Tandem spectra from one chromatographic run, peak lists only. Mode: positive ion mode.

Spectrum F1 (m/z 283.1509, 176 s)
281.152=77;
266.170=64;
265.145=100;
264.096=59;
249.202=77;
237.147=72;
226.015=69;
225.109=59;
205.125=63;
189.135=84;
182.096=57;
182.056=61;
181.054=63;
166.169=74;
149.059=61;
132.085=76;
107.096=74;
99.042=75

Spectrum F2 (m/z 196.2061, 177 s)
196.205=100;
185.013=11;
181.126=16;
177.125=8;
164.062=4;
163.075=9;
153.091=10;
151.034=10;
145.062=10;
135.118=11;
133.097=10;
132.028=15;
131.996=12;
123.082=13;
109.062=12

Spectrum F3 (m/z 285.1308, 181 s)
285.129=100;
269.133=19;
269.091=18;
264.167=20;
260.134=26;
241.106=18;
233.114=18;
225.107=20;
208.134=17;
208.051=19;
205.122=21;
202.138=17;
167.103=16;
165.130=18;
163.106=16;
141.091=17;
133.065=21;
99.128=18

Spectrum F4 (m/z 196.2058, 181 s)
196.206=100;
179.104=18;
176.079=23;
173.066=10;
164.057=27;
163.037=15;
161.061=16;
135.113=15;
135.081=15;
114.123=20;
99.043=18

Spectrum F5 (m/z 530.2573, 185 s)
512.265=16;
507.497=20;
505.797=15;
485.479=17;
474.534=17;
301.094=16;
289.097=16;
285.129=30;
283.119=15;
273.048=21;
268.113=15;
267.156=100;
249.161=15;
227.233=15;
181.048=25;
172.147=15;
169.132=21;
137.066=17

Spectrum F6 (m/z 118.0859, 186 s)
118.085=100;
113.764=23;
107.179=19

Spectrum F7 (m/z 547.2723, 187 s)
544.685=24;
519.588=30;
495.318=19;
492.160=20;
471.262=26;
424.130=22;
412.715=21;
405.186=20;
399.241=18;
395.224=18;
312.114=20;
308.151=20;
285.131=100;
264.192=21;
223.095=20;
185.075=40;
166.051=20;
86.096=19

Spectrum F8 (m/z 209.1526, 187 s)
198.080=100;
193.090=60;
192.108=63;
191.142=67;
191.109=49;
177.053=73;
167.067=53;
157.019=80;
149.101=57;
149.059=79;
135.079=72;
131.084=64;
125.093=52;
121.063=89;
109.066=49;
106.046=64;
103.056=81;
99.047=71

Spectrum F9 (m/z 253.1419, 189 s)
253.141=100;
241.020=10;
237.168=13;
235.132=20;
232.144=15;
207.103=12;
185.016=16;
175.096=13;
173.103=11;
169.083=11;
148.117=10;
147.115=17;
140.144=7;
134.105=14;
125.062=20;
102.067=17;
99.047=13;
93.072=19

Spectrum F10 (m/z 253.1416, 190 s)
253.141=100;
237.116=7;
236.132=8;
210.112=8;
209.088=8;
207.132=8;
195.134=11;
191.106=5;
166.090=16;
139.073=9;
110.880=3;
109.105=13;
101.061=9;
99.043=12

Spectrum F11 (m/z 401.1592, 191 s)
401.162=100;
392.773=36;
385.117=37;
365.204=40;
328.151=45;
297.116=40;
291.102=36;
272.152=46;
265.150=39;
257.163=36;
220.104=39;
214.090=46;
212.098=61;
211.099=78;
191.060=46;
188.966=38;
134.094=35;
109.068=37

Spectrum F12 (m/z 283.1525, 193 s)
283.150=66;
279.049=19;
265.169=18;
265.138=28;
262.035=23;
261.039=100;
221.060=19;
205.120=22;
196.193=24;
191.043=19;
159.079=21;
151.071=18;
143.075=22;
133.089=24;
110.955=18;
99.043=18;
97.991=20;
92.058=24

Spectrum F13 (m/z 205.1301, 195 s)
205.131=100;
193.076=39;
188.073=45;
186.069=36;
178.116=34;
176.076=39;
165.046=23;
163.113=42;
163.083=36;
161.078=24;
153.092=34;
146.058=21;
135.079=27;
130.091=4;
96.994=29;
85.068=34

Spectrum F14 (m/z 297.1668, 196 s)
284.073=75;
283.162=54;
278.161=71;
277.179=67;
268.094=100;
252.167=58;
250.144=59;
249.952=59;
239.110=74;
237.098=73;
225.143=55;
209.151=58;
200.001=60;
191.109=61;
175.133=58;
160.093=67;
107.048=68;
93.072=81

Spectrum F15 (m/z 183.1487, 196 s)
183.151=63;
177.975=12;
167.106=14;
157.139=13;
156.174=13;
156.138=100;
155.066=14;
155.041=14;
149.076=19;
141.960=19;
125.064=16;
113.961=11;
111.041=12;
110.098=11;
100.073=15;
97.970=13;
97.067=19;
95.089=13

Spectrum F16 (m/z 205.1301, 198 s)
205.130=100;
202.998=17;
189.119=18;
187.134=14;
178.116=8;
174.080=32;
169.127=17;
156.030=25;
145.098=22;
143.103=22;
137.096=16;
123.084=12;
121.101=20;
99.081=12

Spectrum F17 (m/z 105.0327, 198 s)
105.032=100

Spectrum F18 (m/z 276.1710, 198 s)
276.173=39;
267.083=20;
257.135=17;
256.100=19;
232.179=100;
219.061=17;
213.111=19;
205.125=20;
196.115=20;
196.057=18;
191.090=18;
188.081=23;
169.054=23;
151.039=16;
127.070=17;
117.072=19;
114.031=15;
96.061=21

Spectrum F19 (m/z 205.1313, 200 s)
205.129=100;
193.076=23;
188.068=36;
184.071=17;
178.127=34;
175.070=26;
165.110=22;
165.064=25;
159.064=18;
141.129=25;
129.093=23;
102.065=16;
99.045=27

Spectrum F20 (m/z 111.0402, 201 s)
100.256=10;
99.009=47;
98.511=100;
96.012=48;
90.527=40;
87.541=6;
81.575=40;
81.521=36

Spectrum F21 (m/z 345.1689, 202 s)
329.232=34;
328.183=34;
311.184=36;
299.138=34;
285.077=44;
276.214=37;
262.109=36;
236.764=44;
216.096=37;
201.006=44;
186.058=35;
177.088=39;
167.114=46;
163.074=42;
137.062=100;
131.088=42;
113.067=34;
97.028=34

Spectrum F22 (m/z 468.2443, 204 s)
433.206=54;
395.074=39;
371.108=30;
363.125=37;
323.232=29;
323.168=82;
286.077=29;
265.072=30;
235.115=35;
233.076=38;
222.125=29;
217.108=70;
211.102=32;
173.081=100;
155.072=45;
139.037=30;
127.109=32;
121.028=45

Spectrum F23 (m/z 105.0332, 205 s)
105.034=100;
83.995=14

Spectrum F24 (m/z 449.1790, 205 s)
447.194=15;
433.204=40;
431.250=15;
383.160=16;
323.169=23;
283.085=16;
257.115=17;
239.090=36;
235.113=17;
234.079=17;
233.077=100;
217.105=29;
189.165=15;
175.080=15;
173.081=27;
155.072=18;
143.110=20;
120.079=17

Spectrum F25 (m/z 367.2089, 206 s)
367.207=100;
365.197=10;
365.150=15;
350.202=14;
349.190=11;
309.168=16;
296.116=12;
272.998=11;
265.150=13;
251.127=19;
220.130=10;
209.087=13;
205.128=10;
195.111=15;
179.147=10;
173.076=10;
154.096=13;
102.063=13

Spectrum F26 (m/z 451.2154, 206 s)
449.224=37;
430.186=29;
400.227=28;
301.024=29;
250.116=31;
248.992=28;
240.092=45;
235.121=28;
225.089=35;
219.110=30;
218.107=45;
217.110=100;
199.097=34;
173.080=68;
155.072=52;
122.080=30;
111.076=29;
110.069=32

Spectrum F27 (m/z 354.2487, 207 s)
354.252=100;
352.213=81;
337.219=53;
317.216=60;
307.126=50;
277.107=56;
275.072=50;
263.957=52;
251.038=47;
239.098=65;
229.025=53;
223.128=48;
191.131=63;
179.104=56;
169.085=47;
133.081=52;
131.063=50;
103.077=99

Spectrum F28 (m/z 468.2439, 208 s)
452.223=30;
444.273=31;
433.203=100;
395.255=30;
393.183=35;
389.184=66;
387.206=32;
347.114=32;
324.176=35;
267.154=46;
262.151=45;
261.133=30;
251.167=36;
219.114=42;
217.108=53;
182.136=37;
173.082=57;
155.069=45

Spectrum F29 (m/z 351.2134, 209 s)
351.216=100;
333.214=17;
309.038=13;
292.045=14;
285.116=12;
273.143=13;
257.119=12;
256.112=15;
233.162=13;
191.122=18;
190.063=12;
159.094=14;
137.101=13;
134.009=14;
128.951=20;
125.059=16;
103.072=24;
85.066=12

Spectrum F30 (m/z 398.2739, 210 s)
398.276=100;
374.074=22;
369.112=23;
365.200=22;
291.105=19;
239.159=20;
239.092=20;
235.094=22;
233.117=26;
229.073=30;
209.113=22;
179.104=22;
173.074=20;
171.009=21;
135.079=21;
133.088=24;
129.088=32;
95.083=23

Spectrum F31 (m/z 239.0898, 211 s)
239.091=100;
237.027=28;
222.155=22;
202.121=9;
196.977=23;
195.103=24;
193.090=30;
179.986=29;
165.125=28;
153.091=21

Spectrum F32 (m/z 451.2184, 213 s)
451.222=35;
449.208=21;
434.223=20;
433.253=17;
433.204=66;
412.203=17;
337.296=17;
323.171=48;
261.131=23;
261.042=18;
217.109=100;
174.085=42;
173.080=61;
171.980=17;
170.015=17;
156.071=26;
155.073=26;
111.043=43

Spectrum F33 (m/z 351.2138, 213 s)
351.211=100;
349.307=24;
316.183=20;
307.188=20;
301.114=38;
245.123=26;
235.137=23;
235.102=21;
221.063=23;
217.117=25;
204.110=28;
181.070=27;
175.115=25;
161.093=25;
157.127=32;
151.095=24;
135.042=25;
82.945=29

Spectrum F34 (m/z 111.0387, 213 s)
99.012=100;
97.029=48;
94.066=36;
87.003=53;
74.974=38

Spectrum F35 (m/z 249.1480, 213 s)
249.150=100;
243.018=60;
237.092=37;
233.102=15;
227.089=71;
212.940=61;
203.061=50;
196.146=38;
157.099=48;
148.083=34;
129.093=57;
99.045=68

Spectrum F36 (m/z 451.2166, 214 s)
434.205=10;
433.203=41;
389.181=6;
345.153=18;
324.173=6;
323.167=11;
261.133=20;
235.116=11;
233.071=7;
218.112=13;
217.107=100;
199.097=6;
173.080=60;
156.074=13;
155.071=40;
129.053=6;
112.045=8;
111.043=8

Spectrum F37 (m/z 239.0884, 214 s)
239.090=100;
227.083=12;
221.119=9;
220.133=12;
217.155=12;
209.108=11;
207.063=14;
202.011=8;
193.057=12;
165.087=10;
153.098=11;
111.043=12

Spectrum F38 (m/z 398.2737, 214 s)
398.275=100;
387.109=18;
382.247=16;
381.244=19;
358.100=17;
233.162=17;
231.097=16;
217.041=19;
193.046=16;
192.113=26;
184.119=20;
177.106=16;
173.116=22;
151.036=34;
138.064=16;
129.093=16;
117.089=36;
103.077=57

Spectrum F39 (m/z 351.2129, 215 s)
351.214=100;
349.196=26;
333.201=29;
331.204=24;
330.665=24;
319.209=24;
315.190=22;
305.681=27;
239.101=32;
229.125=21;
217.143=26;
209.154=27;
205.114=24;
143.084=27;
135.116=22;
129.093=31;
109.067=21;
99.083=23

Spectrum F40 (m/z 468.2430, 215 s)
453.213=9;
452.226=12;
451.221=16;
434.214=17;
433.208=34;
389.175=13;
345.149=12;
323.168=16;
261.136=10;
260.095=8;
235.117=17;
226.912=8;
218.111=17;
217.107=100;
173.081=42;
155.069=27;
111.043=23;
104.065=7

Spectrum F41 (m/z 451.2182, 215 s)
434.210=37;
433.207=57;
389.174=21;
345.158=21;
323.167=28;
261.136=26;
235.119=31;
217.107=100;
211.131=21;
199.096=35;
184.072=25;
175.078=19;
173.113=20;
173.079=82;
156.071=32;
155.097=20;
155.069=52;
129.051=30

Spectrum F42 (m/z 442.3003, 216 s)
442.301=100;
432.196=26;
425.266=26;
381.206=33;
335.210=25;
275.072=32;
269.169=32;
247.135=31;
241.082=29;
240.135=26;
215.098=28;
181.052=34;
175.116=29;
163.070=29;
147.131=29;
120.077=25;
103.074=37;
87.044=32

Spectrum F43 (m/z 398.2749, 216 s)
398.273=100;
381.248=12;
346.211=8;
332.167=9;
285.156=8;
222.146=11;
217.167=7;
213.044=7;
191.147=7;
175.112=7;
167.067=8;
133.088=8;
129.091=16;
117.085=11;
111.081=7;
103.074=16;
102.057=7;
87.014=8

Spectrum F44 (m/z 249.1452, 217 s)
249.147=100;
233.163=7;
232.101=12;
230.061=12;
225.101=14;
215.139=16;
204.104=15;
185.135=23;
175.109=13;
171.139=14;
167.108=13;
160.993=12;
155.102=10;
131.068=13;
122.028=5;
117.087=6

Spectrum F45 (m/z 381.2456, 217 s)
379.239=90;
371.729=94;
349.206=97;
348.408=75;
347.203=97;
321.170=100;
308.228=81;
294.146=88;
249.142=76;
249.111=100;
249.029=75;
249.004=81;
212.059=99;
162.031=79;
129.093=97;
121.063=100;
104.106=82;
85.064=93

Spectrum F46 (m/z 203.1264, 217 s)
203.128=100;
187.134=50;
185.116=18;
184.967=20;
183.080=20;
181.070=13;
170.092=15;
169.129=18;
157.119=18;
143.065=18;
139.111=32;
121.098=22;
119.088=21;
97.100=19;
97.067=25

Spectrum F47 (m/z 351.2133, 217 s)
351.213=100;
343.207=20;
336.216=24;
333.125=20;
332.294=18;
320.127=20;
315.152=22;
310.119=25;
303.150=23;
295.152=24;
272.129=19;
217.135=22;
172.886=22;
153.049=22;
145.065=22;
127.144=19;
125.097=19;
123.042=27

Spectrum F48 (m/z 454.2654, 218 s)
454.265=100;
452.262=34;
437.237=50;
417.221=38;
415.260=29;
307.174=29;
302.098=26;
261.128=46;
239.085=58;
223.125=26;
217.102=39;
189.111=35;
180.143=26;
175.109=34;
173.081=48;
151.037=27;
137.066=31;
111.043=28

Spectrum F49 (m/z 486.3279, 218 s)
486.325=100;
484.691=29;
484.260=35;
453.222=28;
440.130=39;
438.921=27;
436.227=30;
433.280=34;
374.236=27;
332.026=27;
311.194=46;
289.219=28;
234.098=30;
227.134=26;
223.104=30;
192.127=33;
133.085=49;
125.059=28

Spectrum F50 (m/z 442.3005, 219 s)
442.300=100;
435.227=24;
420.151=26;
410.223=29;
391.679=27;
267.118=28;
223.137=24;
221.128=24;
215.118=30;
197.102=27;
175.122=23;
173.122=24;
147.100=43;
133.083=29;
131.086=29;
129.090=45;
110.069=26;
103.084=32

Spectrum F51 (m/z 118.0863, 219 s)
118.085=100;
118.023=12

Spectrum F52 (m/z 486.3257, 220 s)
486.324=100;
470.265=44;
455.272=56;
440.259=49;
407.241=48;
400.696=43;
359.139=38;
353.163=41;
316.099=43;
312.209=59;
304.185=42;
252.060=38;
239.113=38;
188.068=39;
185.926=39;
165.089=41;
120.958=48;
103.075=64

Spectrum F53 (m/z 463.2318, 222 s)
453.222=43;
447.280=45;
429.325=41;
429.234=44;
409.263=46;
321.180=41;
309.209=42;
307.170=100;
284.166=41;
283.162=43;
265.137=40;
246.058=39;
173.058=45;
171.102=46;
149.059=60;
133.065=44;
125.062=43;
107.051=70

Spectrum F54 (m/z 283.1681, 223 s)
283.167=86;
281.122=10;
271.136=10;
265.163=10;
262.093=15;
203.069=14;
201.049=12;
189.128=69;
149.098=16;
135.076=9;
133.067=18;
127.113=10;
108.856=9;
108.055=14;
107.048=100;
107.029=14;
95.083=11;
79.949=12

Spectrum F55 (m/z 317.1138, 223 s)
317.115=58;
315.343=79;
301.169=55;
298.141=53;
291.041=56;
260.095=55;
231.024=71;
230.022=61;
187.022=56;
185.041=54;
179.104=56;
173.090=55;
150.064=56;
143.094=50;
137.096=59;
123.025=69;
108.053=47;
107.048=100

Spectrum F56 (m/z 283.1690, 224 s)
283.167=70;
259.986=17;
247.160=20;
240.187=21;
226.152=16;
223.128=20;
207.097=16;
197.069=24;
189.128=68;
186.058=34;
179.062=28;
167.108=24;
161.053=25;
150.132=23;
140.057=33;
137.095=26;
108.051=23;
107.047=100

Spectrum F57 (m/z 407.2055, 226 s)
407.208=100;
405.243=29;
373.181=29;
371.200=22;
367.201=21;
354.153=20;
346.204=22;
341.096=26;
279.107=22;
263.221=20;
251.133=29;
227.125=31;
221.048=22;
217.105=24;
213.120=23;
171.095=22;
123.084=21;
109.062=23

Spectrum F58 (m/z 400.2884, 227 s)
400.287=100;
398.733=35;
385.144=25;
367.209=53;
365.241=23;
365.150=23;
346.215=22;
323.139=27;
299.127=22;
267.115=23;
258.156=25;
223.092=21;
217.088=23;
174.093=24;
147.097=23;
131.104=38;
103.074=40;
89.058=23

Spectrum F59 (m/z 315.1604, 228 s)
299.053=33;
297.149=47;
275.141=32;
275.085=34;
261.186=32;
255.152=34;
233.159=35;
231.121=39;
191.105=43;
190.074=33;
184.009=34;
178.089=31;
153.101=38;
149.059=92;
133.065=69;
123.077=43;
108.053=33;
107.047=100

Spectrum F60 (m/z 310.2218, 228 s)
310.223=61;
308.220=73;
293.207=39;
293.113=40;
247.101=46;
220.118=42;
212.175=46;
211.174=41;
200.100=46;
194.166=44;
183.112=40;
179.128=39;
167.067=39;
162.069=52;
151.110=47;
148.107=40;
143.122=41;
103.074=100

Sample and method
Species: Homo sapiens
Acquired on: maXis
This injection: material: skin swab; extract: ethanol-water (1:1); clinical group: psoriasis; method: C18 reverse phase, ESI positive, maXis
Data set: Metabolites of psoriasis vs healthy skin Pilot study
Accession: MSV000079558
